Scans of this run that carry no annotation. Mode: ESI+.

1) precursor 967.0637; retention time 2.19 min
961.5284=28,923.0050=48,922.0071=100,855.8461=48,825.0473=33,808.0162=37,797.9041=30,772.0488=27,736.5873=35,723.0745=51,679.0059=31,677.9601=29,643.4135=30,641.9318=36,637.5219=34,598.5073=36,586.9925=30,461.0415=40,449.1623=31,402.3859=41,397.1826=27,386.9597=31,355.8332=36,310.1706=47,287.1150=27,267.1515=29,249.1201=33,239.0541=34

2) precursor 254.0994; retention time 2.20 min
254.0966=84,243.0544=16,239.1518=22,237.2116=25,235.2304=21,234.0853=21,232.0094=23,221.1207=20,220.0489=18,219.2092=17,217.1214=16,207.1039=16,195.0986=48,195.0619=22,194.0802=23,193.0470=19,175.1455=18,172.0956=100,169.0869=17,155.0686=18,152.9738=22,122.1021=18,111.0821=18,109.0984=17,105.0663=16,95.0488=17,91.0582=25,87.0459=43

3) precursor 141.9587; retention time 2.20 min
141.9550=60,134.0526=62,132.9913=39,131.9730=34,125.0960=73,123.9699=70,123.0750=100,120.0219=63,118.9635=50,102.0359=80,100.9584=50,97.9685=45,95.0895=53,83.0870=47,83.0208=58,82.0259=91,81.9439=49,81.0090=52

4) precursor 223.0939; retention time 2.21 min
223.0916=100,204.9267=16,203.1320=14,198.9775=33,195.0647=28,193.0707=21,183.0146=20,182.9931=28,181.0432=29,174.9851=33,172.1173=30,172.0912=32,164.0249=32,163.0741=26,163.0411=25,161.0645=34,159.9689=21,145.0988=17,142.0829=28,141.9587=30,139.9982=22,125.0924=23,121.1024=30,95.0856=30,95.0236=37,89.0396=12

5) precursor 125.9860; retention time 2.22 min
116.9662=68,110.0139=89,109.1067=51,104.0195=79,102.9658=100,99.0815=63,97.1027=59

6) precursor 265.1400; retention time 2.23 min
265.1395=100,249.1519=16,247.2504=16,247.1379=22,230.2443=25,223.0287=23,219.0179=20,209.1144=26,207.0982=12,206.1180=19,181.0753=11,181.0539=18,166.0963=17,161.0216=20,160.0367=19,141.0917=20,125.0746=18,123.1169=22,114.9667=16,111.1156=18,109.1025=19,109.0631=15,101.0603=19

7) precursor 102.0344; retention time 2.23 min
95.0294=34,88.0238=100,84.9598=94,79.0580=13,79.0163=86

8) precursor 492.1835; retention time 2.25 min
492.1776=100,489.2762=23,485.7032=26,463.0030=21,451.2462=22,433.1308=31,431.1738=25,417.0574=24,412.1068=18,407.1558=60,371.1989=22,361.1180=29,327.0427=24,318.9430=18,313.1996=20,304.0840=19,286.0806=28,275.8121=23,267.1548=35,260.0957=56,258.0923=22,249.0951=21,247.0035=18,242.0884=19,240.1251=25,232.1033=20,205.0520=18,193.0541=20

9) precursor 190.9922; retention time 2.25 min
190.9888=29,173.0784=39,171.9582=26,168.9112=31,167.9777=85,150.9715=34,150.1324=26,149.9672=100,148.9727=42,136.9592=37,134.0687=39,130.9632=45,130.0867=61,126.9492=52,124.9368=35,122.9736=38,121.9703=46,119.0524=31,116.9684=64,105.9772=45,87.0474=53,84.8724=41

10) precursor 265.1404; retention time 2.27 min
265.1409=100,250.0183=27,249.1430=19,247.1315=29,240.9852=21,229.1415=40,224.0094=30,223.2751=49,223.1058=36,207.0924=23,207.0066=15,206.1265=26,203.1348=20,187.9422=24,184.9832=19,180.1294=14,179.1781=26,165.0934=18,147.0860=29,139.0728=23,139.0541=32,121.0652=30,111.1135=27,99.0419=24,97.1105=42,97.0674=27,95.0875=25,85.1033=27

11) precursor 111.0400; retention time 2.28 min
109.0360=82,99.0537=90,99.0122=82,97.0184=82,88.0240=77,79.0202=100,77.9991=58

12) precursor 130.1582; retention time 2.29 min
130.1585=100,114.0581=31,112.0374=16,111.9869=22,108.9509=26,97.0301=22

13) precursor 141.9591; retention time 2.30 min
127.9704=21,125.0634=100,123.0506=25,121.9702=28,118.9612=59,118.9461=48,113.0413=54,108.9613=47,98.0629=43,97.9659=55,97.1026=35,95.0061=47

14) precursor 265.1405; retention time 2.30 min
265.1390=100,263.1178=24,249.1549=18,244.1526=8,242.8992=20,236.1366=21,231.1444=27,225.0102=26,219.1325=17,219.0530=30,212.0887=32,209.1803=15,209.1184=15,207.0656=20,205.0802=23,193.0760=28,186.1394=6,167.1072=17,161.0694=8,149.0963=21,145.0508=20,144.9981=14,141.0538=20,139.0423=20,125.0590=21,110.9751=24,97.1006=29,83.0960=23

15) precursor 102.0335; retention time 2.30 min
100.0338=30,98.9904=18,91.0183=6,88.0224=100,84.9603=28,82.0212=5,79.0180=49

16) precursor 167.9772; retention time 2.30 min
167.9770=51,149.9715=47,149.9498=30,149.0194=52,146.0606=54,146.0293=28,145.0197=33,144.9653=54,143.9977=47,141.0560=76,133.9834=38,128.0207=56,127.0051=55,126.9558=41,126.0257=40,125.9881=100,125.0664=68,125.0601=45,121.9680=32,121.1023=31,116.9661=57,116.0048=64,115.0902=41,109.0692=60,107.0542=58,95.0855=36,87.0436=37,84.9585=54

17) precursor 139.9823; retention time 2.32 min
139.9811=100,135.0163=53,126.9603=43,123.9675=36,123.0198=48,122.0690=34,121.9768=66,121.0301=49,116.9646=80,113.9669=43,105.0744=45,99.0814=47,98.9837=41,97.9881=40,82.0284=40,81.0698=21

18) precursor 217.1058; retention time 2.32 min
217.1050=100,206.0323=61,201.1091=45,199.1002=29,186.9296=42,183.1032=31,183.0091=57,176.9311=25,174.9928=45,173.0783=36,170.1510=36,169.9541=17,163.0333=42,158.0783=44,157.1275=62,157.0777=39,155.0709=37,130.0432=52,116.9661=35

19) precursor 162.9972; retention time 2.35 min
162.9952=46,152.0408=43,149.9741=40,148.9994=58,139.9814=100,123.0419=40,121.9703=32,117.0522=20,116.0670=45,113.9606=29,102.9718=38,80.9454=63

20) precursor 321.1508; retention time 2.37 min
321.1523=100,319.1890=16,319.1498=28,305.1458=27,304.1395=15,303.1442=92,300.1275=19,298.0680=24,290.9579=27,281.9941=32,280.2375=28,277.0980=16,249.1108=18,247.0566=16,238.9097=22,230.9870=22,228.0835=13,217.0013=24,213.0077=14,205.0833=15,204.0625=25,200.1340=30,189.1215=18,189.0395=25,185.0589=6,171.9605=30,109.1004=20

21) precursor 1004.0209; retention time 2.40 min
959.2674=22,953.8012=23,946.0012=24,944.9904=37,943.9893=100,868.0450=24,839.1780=27,817.2427=21,746.4022=39,688.8950=22,688.4359=24,661.8544=24,633.5276=23,562.9393=22,465.2816=22,374.1579=20,371.2219=31,323.1785=20,308.2060=22,299.0332=24,297.1831=24,297.1454=20,262.1354=31,247.1410=22,225.1178=21,191.1116=29,165.0679=23,91.0544=20

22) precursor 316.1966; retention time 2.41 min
306.6897=76,301.0995=59,301.0512=45,297.0906=34,283.7295=52,281.1601=50,271.1011=40,271.0651=37,269.9534=39,256.1031=44,253.0896=48,247.0442=46,244.0504=41,239.2387=35,224.0958=37,219.1327=55,216.1255=100,215.1427=38,206.9953=58,206.0867=35,197.0567=60,194.0553=42,191.1418=34,175.1456=38,149.0627=55,149.0310=38,149.0026=43,85.0649=45

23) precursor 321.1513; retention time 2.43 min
321.1509=100,319.1312=9,313.1996=7,305.2673=8,304.1444=19,303.1382=51,302.1526=8,297.0220=9,281.0901=8,280.0112=11,269.0297=8,263.1116=9,262.1579=11,261.9874=8,257.0074=8,247.0254=10,234.9865=9,228.0234=10,210.9150=11,207.1383=8,198.0890=8,197.0467=11,195.1036=10,195.0591=9,181.1207=7,180.9790=12,153.0894=11,125.0591=8

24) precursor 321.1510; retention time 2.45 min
321.1494=100,319.1673=11,319.1557=9,319.1445=11,304.1508=20,303.1403=62,303.0413=12,293.0574=14,282.0641=13,282.0074=9,281.0667=9,280.0677=8,278.1645=12,277.0946=9,263.0309=14,261.0935=9,259.1920=9,245.0234=11,224.0749=10,207.0581=10,201.0378=10,195.9180=14,195.0424=9,179.0265=13,177.0529=10,171.0469=9,160.1197=10,107.0667=13

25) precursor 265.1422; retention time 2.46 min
265.1407=100,249.1414=32,234.0336=41,231.1411=24,217.8719=32,213.0424=37,208.9016=15,191.0731=45,189.0886=42,183.9625=42,183.0630=39,163.0156=42,148.0811=45,133.0944=47,120.0806=37,115.0071=36,111.1198=41,99.0834=47

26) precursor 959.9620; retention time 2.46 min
959.9641=100,940.9796=54,873.1246=58,872.6371=46,865.4636=44,816.6743=52,769.4437=50,723.4754=53,686.8716=54,672.5096=45,621.9913=44,620.1482=46,594.8553=52,552.0490=50,551.4792=48,543.0891=52,467.7806=51,453.0621=57,436.2819=47,373.2239=52,326.1337=55,279.1203=52,227.1416=47,167.1073=52,165.0935=55,163.0892=50,151.0741=50,117.0716=51

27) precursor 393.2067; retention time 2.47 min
391.2268=57,391.2169=49,391.2052=75,391.1082=49,347.1933=54,331.9867=47,329.1745=45,323.1498=45,315.0776=100,311.1674=44,311.0850=54,310.1670=76,305.2325=84,303.0655=45,287.1217=45,248.1170=66,229.0753=43,220.1196=47,209.1287=53,207.0638=58,172.0963=54,167.0342=68,157.0803=64,152.0997=44,149.0261=54,146.0559=50,116.0370=73,97.1007=69

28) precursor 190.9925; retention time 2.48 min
185.1265=28,181.0271=10,176.1203=18,173.0104=18,168.9826=23,167.9781=48,166.9737=18,155.1031=20,153.0058=11,151.9771=39,151.9453=27,151.0765=36,151.0277=17,150.1299=29,149.9659=100,144.1077=40,143.0062=40,139.9793=29,130.0887=70,126.9514=33,126.0838=24,121.9703=52,117.0694=26,115.9728=33,97.9882=24,87.0474=39

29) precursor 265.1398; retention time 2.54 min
265.1396=100,263.0694=22,256.1506=20,242.1624=21,241.0499=17,239.0324=23,235.0503=16,225.0966=24,225.0280=19,222.9839=17,209.0854=22,207.0616=29,205.1144=23,205.0802=17,202.1300=21,183.9704=16,179.1115=28,175.1375=18,173.0965=15,169.0842=26,164.0298=16,161.0997=19,159.1174=25,141.0903=26,136.0810=20,123.0815=19,96.0904=25,83.0978=16

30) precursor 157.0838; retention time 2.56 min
157.0838=100,154.9916=29,139.9815=30,139.0750=31,138.9859=35,138.0687=33,137.9893=35,136.0439=52,135.0833=24,135.0370=35,126.0190=37,123.8546=4,121.1000=41,111.9784=37,111.0861=30,95.0868=43,94.0743=9,92.9689=61,87.0491=32

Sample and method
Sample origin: Homo sapiens
MS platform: maXis
Preparation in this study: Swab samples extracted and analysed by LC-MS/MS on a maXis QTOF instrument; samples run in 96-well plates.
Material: skin of right hand
Dataset: Amazon skin and environmental samples
